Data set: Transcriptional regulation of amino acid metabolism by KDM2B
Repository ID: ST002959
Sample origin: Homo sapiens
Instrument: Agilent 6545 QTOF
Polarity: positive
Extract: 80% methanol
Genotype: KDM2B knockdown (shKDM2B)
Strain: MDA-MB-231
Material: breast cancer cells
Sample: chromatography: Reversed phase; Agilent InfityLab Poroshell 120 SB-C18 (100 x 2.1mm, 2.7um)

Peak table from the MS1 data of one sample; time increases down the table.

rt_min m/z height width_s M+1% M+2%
1.42 255.097 1.3e6 3 10 -
1.42 173.092 9.8e5 3 - -
1.42 216.030 8.5e5 4 - -
1.42 228.097 6.5e5 4 - -
1.42 222.997 6.4e5 4 - -
1.42 231.097 5.7e5 5 - -
1.42 560.079 5.5e5 3 20 -
1.42 257.074 4.3e5 3 - -
1.42 259.092 4.1e5 3 - -
1.42 582.060 4.0e5 3 - -
1.42 333.176 4.0e5 3 - -
1.42 151.625 3.8e5 3 - -
1.42 378.113 3.8e5 3 - -
1.42 210.042 3.6e5 6 - -
1.42 232.024 3.3e5 7 - -
1.42 921.012 3.0e5 3 - -
1.42 363.187 3.0e5 3 - -
1.42 302.243 2.7e5 3 - -
1.42 216.631 2.2e5 3 - -
1.42 274.186 2.1e5 5 - -
1.42 244.979 2.1e5 3 - -
1.42 751.087 2.0e5 3 - -
1.42 629.937 1.8e5 4 - -
1.42 461.008 1.7e5 3 - -
1.42 220.070 1.7e5 3 - -
1.42 957.014 1.5e5 5 - -
1.44 293.170 5.4e5 5 - -
1.44 199.032 3.4e5 3 - -
1.44 217.118 1.9e5 3 - -
1.44 177.050 1.8e5 3 - -
1.44 893.044 1.6e5 3 - -
1.44 978.994 1.6e5 3 - -
1.45 487.995 1.3e6 5 - -
1.45 280.138 1.3e6 4 10 -
1.45 245.113 1.0e6 4 - -
1.45 526.952 6.6e5 6 25 -
1.45 744.081 5.4e5 3 28 -
1.45 628.004 4.9e5 3 - -
1.45 172.984 4.2e5 3 - -
1.45 152.055 3.9e5 3 - -
1.45 606.022 3.6e5 3 - -
1.45 766.063 3.1e5 4 - -
1.45 250.085 2.7e5 3 - -
1.45 484.115 2.3e5 3 - -
1.45 383.535 1.6e5 4 - -
1.45 774.052 1.6e5 3 - -
1.46 369.006 1.5e6 4 11 -
1.46 484.275 1.2e6 4 27 -
1.46 298.950 8.7e5 4 - -
1.46 258.932 8.3e5 5 - -
1.46 205.118 6.0e5 4 - -
1.46 573.948 5.6e5 9 18 -
1.46 320.933 5.1e5 5 - -
1.46 194.966 5.0e5 3 - -
1.46 236.951 4.6e5 3 - -
1.46 356.977 4.5e5 3 - -
1.46 276.969 3.7e5 4 - -
1.46 467.136 3.7e5 5 19 -
1.46 372.544 3.6e5 4 - -
1.46 509.976 3.6e5 5 - -
1.46 565.965 3.3e5 4 - -
1.46 203.222 2.6e5 5 - -
1.46 210.060 2.2e5 4 - -
1.46 125.071 1.9e5 3 - -
1.46 224.127 1.8e5 3 - -
1.46 238.947 1.7e5 3 - -
1.46 567.937 1.6e5 6 - -
1.46 503.028 1.4e5 3 - -
1.47 551.965 1.4e6 9 12 -
1.47 112.051 8.6e5 3 - -
1.47 156.102 6.1e5 3 - -
1.47 266.074 5.4e5 3 - -
1.47 342.069 3.0e5 4 - -
1.47 260.929 2.9e5 3 - -
1.47 316.891 2.4e5 4 - -
1.47 487.115 2.1e5 6 - -
1.47 233.063 1.7e5 3 - -
1.47 332.033 1.7e5 3 - -
1.47 268.962 1.7e5 3 - -
1.47 318.888 1.7e5 3 - -
1.48 114.066 1.2e6 56 - -
1.48 230.009 5.4e5 5 - -
1.48 310.051 3.3e5 3 - -
1.48 139.086 3.3e5 11 - -
1.48 589.043 2.6e5 18 - -
1.48 195.976 2.1e5 5 - -
1.48 595.930 1.9e5 9 - -
1.48 251.990 1.5e5 6 - -
1.48 628.901 1.5e5 12 - -
1.48 462.181 1.5e5 6 - -
1.48 333.973 1.5e5 3 - -
1.49 106.050 1.4e6 4 - -
1.49 235.996 1.4e6 6 - -
1.49 208.027 6.5e5 5 - -
1.49 257.977 5.5e5 4 - -
1.49 149.063 2.9e5 5 - -
1.49 256.820 2.8e5 6 - -
1.49 249.982 2.6e5 4 - -
1.49 260.196 2.5e5 6 - -
1.49 315.936 1.8e5 5 - -
